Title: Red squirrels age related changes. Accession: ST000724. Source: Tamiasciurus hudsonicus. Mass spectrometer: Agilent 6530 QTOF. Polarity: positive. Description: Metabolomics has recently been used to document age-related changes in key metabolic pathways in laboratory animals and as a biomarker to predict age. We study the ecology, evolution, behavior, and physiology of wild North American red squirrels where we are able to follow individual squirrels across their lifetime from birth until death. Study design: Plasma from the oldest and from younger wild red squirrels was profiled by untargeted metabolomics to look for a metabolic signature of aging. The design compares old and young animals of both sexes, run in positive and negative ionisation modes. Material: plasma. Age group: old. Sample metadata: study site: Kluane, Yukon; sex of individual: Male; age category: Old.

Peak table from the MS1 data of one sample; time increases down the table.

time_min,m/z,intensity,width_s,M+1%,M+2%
0.19,158.962,3.3e3,21,-,-
0.48,143.032,2.8e3,4,-,-
0.49,99.979,3.3e3,3,-,-
0.50,141.006,6.3e3,3,-,-
0.51,128.019,1.1e4,3,-,-
0.51,114.988,9.9e3,3,-,-
0.51,66.019,7.8e3,3,-,-
0.51,68.983,7.7e3,3,-,-
0.51,167.012,7.2e3,4,-,-
0.51,142.034,6.5e3,3,-,-
0.51,156.015,3.3e3,3,-,-
0.51,140.962,3.2e3,4,-,-
0.51,160.994,2.8e3,4,-,-
0.52,225.988,1.6e4,3,-,-
0.52,224.990,1.4e4,3,-,-
0.52,239.967,7.3e3,3,-,-
0.52,265.016,7.0e3,3,-,-
0.52,198.940,6.9e3,3,16,-
0.52,130.086,1.4e4,3,-,-
0.52,115.087,1.3e4,3,-,-
0.52,70.066,3.8e3,3,-,-
0.53,64.017,1.0e4,3,-,-
0.53,152.948,3.9e3,3,-,-
0.53,203.223,3.9e3,3,-,-
0.54,155.079,1.1e4,4,-,-
0.54,340.933,1.1e4,2,19,-
0.54,288.922,7.3e3,3,-,-
0.54,220.935,3.5e3,2,-,-
0.54,410.919,3.1e3,3,-,-
0.54,356.910,2.9e3,2,-,-
0.55,313.036,1.1e4,3,-,-
0.55,327.052,1.0e4,3,-,-
0.55,680.871,8.7e3,2,27,-
0.55,544.895,8.7e3,2,-,-
0.55,169.094,8.6e3,3,-,-
0.55,476.908,8.4e3,2,-,-
0.55,612.883,8.3e3,2,-,-
0.55,748.858,7.5e3,2,-,-
0.55,816.844,6.9e3,2,-,-
0.55,884.829,6.9e3,2,-,-
0.55,516.997,5.7e3,2,-,-
0.55,245.048,4.4e3,3,-,-
0.55,449.010,4.0e3,2,-,-
0.55,584.984,3.6e3,2,-,-
0.55,492.885,2.9e3,2,-,-
0.55,395.039,2.9e3,3,-,-
0.56,906.824,1.5e4,2,-,-
0.56,378.901,8.1e3,3,-,-
0.56,174.938,7.0e3,2,-,-
0.56,106.950,5.6e3,3,-,-
0.56,259.065,3.6e3,3,-,-
0.56,244.924,3.3e3,2,-,-
0.57,164.920,1.5e4,3,-,-
0.57,191.077,1.6e4,3,-,-
0.57,352.897,1.6e4,2,-,-
0.57,177.061,1.5e4,3,-,-
0.57,420.885,1.3e4,2,-,-
0.57,342.870,7.6e3,2,-,-
0.57,412.855,7.0e3,2,-,-
0.57,148.936,5.5e3,3,-,-
0.57,234.895,5.4e3,2,-,-
0.57,344.866,5.2e3,2,-,-
0.57,480.841,5.0e3,3,-,-
0.58,392.796,6.7e3,3,-,-
0.58,390.801,5.6e3,3,-,-
0.58,332.841,4.6e3,3,-,-
0.58,394.792,3.4e3,3,-,-
0.58,586.728,3.3e3,2,-,-
0.59,566.672,3.4e3,2,-,-
0.60,348.080,1.2e4,2,-,-
0.60,324.807,4.5e3,3,-,-
0.60,440.727,4.1e3,2,-,-
0.60,442.724,3.1e3,2,-,-
0.60,498.684,2.8e3,3,-,-
0.61,256.821,8.3e3,3,-,-
0.61,264.853,7.5e3,3,-,-
0.61,266.850,6.6e3,3,-,-
0.61,382.767,4.6e3,3,-,-
0.61,450.754,4.4e3,3,-,-
0.61,322.811,3.9e3,2,-,-
0.63,143.032,3.0e3,3,-,-
0.64,318.947,1.6e4,2,-,-
0.64,279.169,1.5e4,2,-,-
0.64,320.945,1.2e4,2,-,-
0.64,378.905,1.0e4,2,-,-
0.64,163.093,9.9e3,3,-,-
0.64,220.043,9.7e3,2,-,-
0.64,254.126,4.4e3,2,-,-
0.64,380.903,4.1e3,2,-,-
0.64,175.037,3.1e3,5,-,-
0.65,223.069,1.1e4,4,-,-
0.65,114.045,1.0e4,3,-,-
0.65,241.080,5.5e3,2,-,-
0.66,129.044,1.7e4,3,-,-
0.66,181.006,1.2e4,3,-,-
0.66,320.205,9.7e3,3,-,-
0.66,150.053,4.8e3,4,-,-
0.66,200.963,3.3e3,3,-,-
0.67,90.035,1.3e4,4,-,-
0.67,217.045,6.9e3,4,-,-
0.67,254.050,6.3e3,2,-,-
0.67,496.157,1.6e4,3,21,-
0.67,195.146,1.6e4,2,11,-
0.67,237.158,1.1e4,4,-,-
0.67,160.013,8.8e3,5,-,-
0.67,298.078,7.7e3,2,-,-
0.67,173.018,6.9e3,3,-,-
0.67,207.144,4.8e3,3,-,-
0.67,173.065,4.4e3,4,-,-
0.67,275.148,3.7e3,3,-,-
0.67,277.091,2.9e3,2,-,-
0.67,379.092,2.8e3,3,-,-
0.68,458.166,1.4e4,2,24,-
0.68,139.029,1.3e4,3,-,-
0.68,289.187,1.3e4,3,-,-
0.68,276.096,1.3e4,3,-,-
0.68,527.141,1.1e4,4,23,-
0.68,689.197,1.1e4,3,33,-
0.68,823.132,1.1e4,3,29,70
0.68,187.035,7.8e3,3,-,-
0.68,427.074,7.2e3,3,22,-
0.68,247.161,6.9e3,3,-,-
0.68,538.965,6.8e3,4,15,94
0.68,481.003,6.7e3,3,16,67
0.68,236.127,6.0e3,4,-,-
0.68,143.093,6.0e3,3,-,-
0.68,273.168,5.9e3,3,-,-
0.68,197.066,5.8e3,3,-,-
0.68,502.132,5.0e3,3,-,-
0.68,881.093,4.7e3,3,34,106
0.68,616.158,4.5e3,2,-,-
0.68,449.057,4.4e3,3,-,-
0.68,186.084,4.3e3,2,-,-
0.68,143.057,4.2e3,4,-,-
0.68,161.068,3.9e3,3,-,-
0.68,439.016,3.8e3,2,-,-
0.68,253.057,3.6e3,3,-,-
0.68,245.160,3.4e3,3,-,-
0.68,747.157,3.4e3,3,-,-
0.68,232.072,3.3e3,4,-,-
0.68,115.018,2.9e3,3,-,-
0.68,349.080,2.9e3,3,-,-
0.68,941.054,2.7e3,3,-,-
0.69,202.156,1.2e4,3,-,-
0.69,147.092,1.1e4,3,-,-
0.69,219.067,5.1e3,3,-,-
0.69,315.061,4.6e3,5,-,-
0.69,267.037,4.6e3,3,-,-
0.70,258.106,1.0e4,3,-,-
0.70,55.039,9.9e3,3,-,-
0.70,283.141,7.2e3,5,-,-
0.70,166.060,6.1e3,4,-,-
0.70,308.081,5.3e3,3,-,-
0.70,508.181,4.3e3,3,-,-
0.70,84.063,4.2e3,4,-,-
0.71,219.990,5.1e3,2,-,-
0.71,191.013,4.5e3,3,-,-
0.71,141.051,3.3e3,3,-,-
0.72,76.023,6.1e3,3,-,-
0.72,601.086,6.4e3,4,-,-
0.72,376.044,3.8e3,4,-,-
0.72,659.045,2.8e3,4,-,-
0.74,472.977,1.4e4,3,14,-
0.74,665.008,1.3e4,3,20,9
0.74,579.104,1.2e4,4,-,-
0.74,686.991,9.5e3,3,25,-
0.74,252.956,7.7e3,2,-,-
0.74,417.045,7.5e3,2,-,-
0.74,643.025,6.9e3,3,-,-
0.74,901.006,6.8e3,3,31,-
0.74,922.997,6.0e3,3,30,-
0.74,708.974,6.0e3,3,26,-
0.74,879.022,5.2e3,3,-,-
0.74,494.957,4.7e3,3,-,-
0.74,157.001,4.4e3,5,-,-
0.74,793.117,4.3e3,3,-,-
0.74,815.102,3.9e3,3,35,-
0.74,407.029,3.7e3,3,-,-
0.74,730.957,3.5e3,3,-,-
0.74,235.149,3.4e3,5,-,-
0.74,373.002,2.9e3,4,-,-
0.74,944.972,2.9e3,3,-,-
0.75,439.031,1.2e4,4,16,-
0.75,156.060,5.2e3,4,-,-
0.76,316.928,6.1e3,3,-,-
0.76,252.070,4.2e3,4,-,-
0.77,205.053,5.7e3,3,-,-
0.77,80.940,9.6e3,3,-,-
0.77,82.937,3.4e3,2,-,-
0.79,225.027,4.3e3,3,-,-
0.79,191.028,2.8e3,3,-,-
0.81,169.054,5.4e3,8,-,-
0.82,315.072,5.8e3,10,-,-
0.82,160.130,1.6e4,3,-,-
0.82,293.096,7.8e3,5,-,-
0.82,175.117,7.6e3,15,-,-
0.82,80.946,6.9e3,6,-,-
0.82,194.022,5.4e3,8,-,-
0.82,176.105,4.0e3,10,-,-
0.82,247.017,3.1e3,3,-,-
